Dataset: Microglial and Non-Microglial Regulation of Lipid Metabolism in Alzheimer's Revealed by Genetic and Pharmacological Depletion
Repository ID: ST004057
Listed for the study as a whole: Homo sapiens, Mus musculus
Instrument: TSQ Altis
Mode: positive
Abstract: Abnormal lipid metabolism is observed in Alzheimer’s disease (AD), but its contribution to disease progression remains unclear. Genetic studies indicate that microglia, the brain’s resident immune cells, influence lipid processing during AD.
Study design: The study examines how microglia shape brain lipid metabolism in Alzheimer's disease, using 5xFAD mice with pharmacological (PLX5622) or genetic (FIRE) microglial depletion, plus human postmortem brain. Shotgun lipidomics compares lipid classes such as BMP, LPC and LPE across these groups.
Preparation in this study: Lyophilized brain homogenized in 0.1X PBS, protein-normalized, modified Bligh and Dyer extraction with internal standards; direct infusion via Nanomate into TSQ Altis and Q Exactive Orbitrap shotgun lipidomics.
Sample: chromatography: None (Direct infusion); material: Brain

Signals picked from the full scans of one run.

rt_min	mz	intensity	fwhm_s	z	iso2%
0.94	601.3	4.0e5	12	-	-
0.94	553.1	3.9e5	4	-	-
0.94	640.3	3.5e5	24	-	-
0.94	845.3	3.4e5	253	-	-
0.94	552.0	3.4e5	5	-	-
0.94	688.0	3.4e5	17	-	-
0.94	836.2	3.4e5	4	-	-
0.95	512.3	6.2e5	11	-	-
0.95	736.7	5.2e5	3	-	-
0.95	859.5	5.1e5	5	1	-
0.95	555.3	3.9e5	7	-	-
0.95	727.5	3.6e5	253	-	-
0.95	726.3	3.6e5	261	-	-
0.95	600.9	3.4e5	6	-	-
0.95	809.5	1.5e6	2	-	-
0.95	747.2	5.0e5	257	-	-
0.95	734.0	4.8e5	246	-	-
0.95	749.0	4.1e5	246	-	-
0.95	710.7	4.0e5	256	-	-
0.95	605.8	3.8e5	247	-	-
0.95	829.8	3.7e5	244	-	-
0.95	626.9	3.7e5	7	-	-
0.95	953.4	3.4e5	265	-	-
0.95	653.9	3.4e5	251	-	-
0.96	864.5	6.4e5	252	-	-
0.96	750.6	5.6e5	4	-	-
0.96	748.1	5.0e5	246	-	-
0.96	553.4	4.9e5	6	-	-
0.96	639.7	4.9e5	249	-	-
0.96	559.4	4.7e5	22	-	-
0.96	555.7	4.2e5	10	-	-
0.96	863.6	4.2e5	249	-	-
0.96	511.4	4.1e5	5	-	-
0.96	516.8	3.9e5	5	-	-
0.96	958.5	3.8e5	269	-	-
0.96	690.7	3.6e5	251	-	-
0.97	825.5	9.4e5	2	-	-
0.97	826.6	9.1e5	3	-	-
0.97	824.5	8.5e5	3	-	-
0.97	583.4	4.1e5	6	-	-
0.97	640.6	3.9e5	16	-	-
0.97	562.9	3.7e5	4	-	-
0.97	880.5	3.7e5	290	-	-
0.97	526.3	3.5e5	3	-	-
0.97	712.7	3.4e5	247	-	-
0.97	698.9	3.4e5	246	-	-
0.98	874.1	4.7e5	246	-	-
0.98	871.5	4.4e5	281	-	-
0.98	731.0	4.2e5	244	-	-
0.98	568.4	4.1e5	16	-	-
0.98	579.0	3.7e5	11	-	-
0.99	778.5	1.1e6	243	-	-
0.99	777.5	9.9e5	243	-	-
0.99	556.2	4.1e5	8	-	-
0.99	915.0	3.6e5	247	-	-
0.99	985.8	3.4e5	248	-	-
1.00	573.4	2.4e6	2	1	-
1.00	572.5	9.4e5	2	-	-
1.00	571.4	5.8e5	5	-	-
1.00	978.2	3.3e5	252	-	-
1.00	542.1	3.3e5	8	-	-
1.00	613.0	5.8e5	243	-	-
1.00	613.6	5.5e5	245	-	-
1.00	651.0	5.4e5	247	-	-
1.00	611.2	4.5e5	245	-	-
1.00	823.7	4.5e5	247	-	-
1.00	675.5	4.4e5	248	-	-
1.00	877.3	3.8e5	254	-	-
1.00	604.4	3.3e5	270	-	-
1.00	704.6	3.3e5	253	-	-
5.02	708.3	3.5e5	251	-	-
5.03	838.3	5.2e5	244	-	-
5.03	990.8	3.5e5	250	-	-
5.04	777.0	3.8e5	6	-	-
5.06	646.4	5.5e5	253	-	-
5.07	630.9	3.6e5	247	-	-
5.07	883.3	3.4e5	261	-	-
5.08	890.8	3.4e5	7	-	-
5.12	830.5	1.4e6	3	-	-
5.12	829.5	8.9e5	3	-	-
5.14	978.1	3.7e5	14	1	-
5.19	966.4	4.9e5	4	1	-
5.19	805.7	3.8e5	7	-	-
5.20	710.4	7.8e5	8	-	-
5.22	601.2	6.2e5	8	-	-
5.23	609.3	7.3e5	4	-	-
5.23	822.7	4.2e5	6	-	-
5.24	645.1	4.2e5	4	-	-
5.24	647.0	3.3e5	7	-	-
5.27	905.2	4.1e5	6	-	-
5.27	631.1	3.7e5	4	-	-
5.28	707.4	8.8e5	3	-	-
5.30	824.5	9.4e5	3	-	-
5.31	662.3	3.4e5	10	-	-
5.34	629.6	5.6e5	5	-	-
5.34	745.4	3.4e5	18	-	-
5.35	838.1	4.2e5	6	-	-
5.36	820.3	4.2e5	6	-	-
5.36	748.5	4.1e5	25	-	-
5.38	746.4	4.8e5	39	-	-
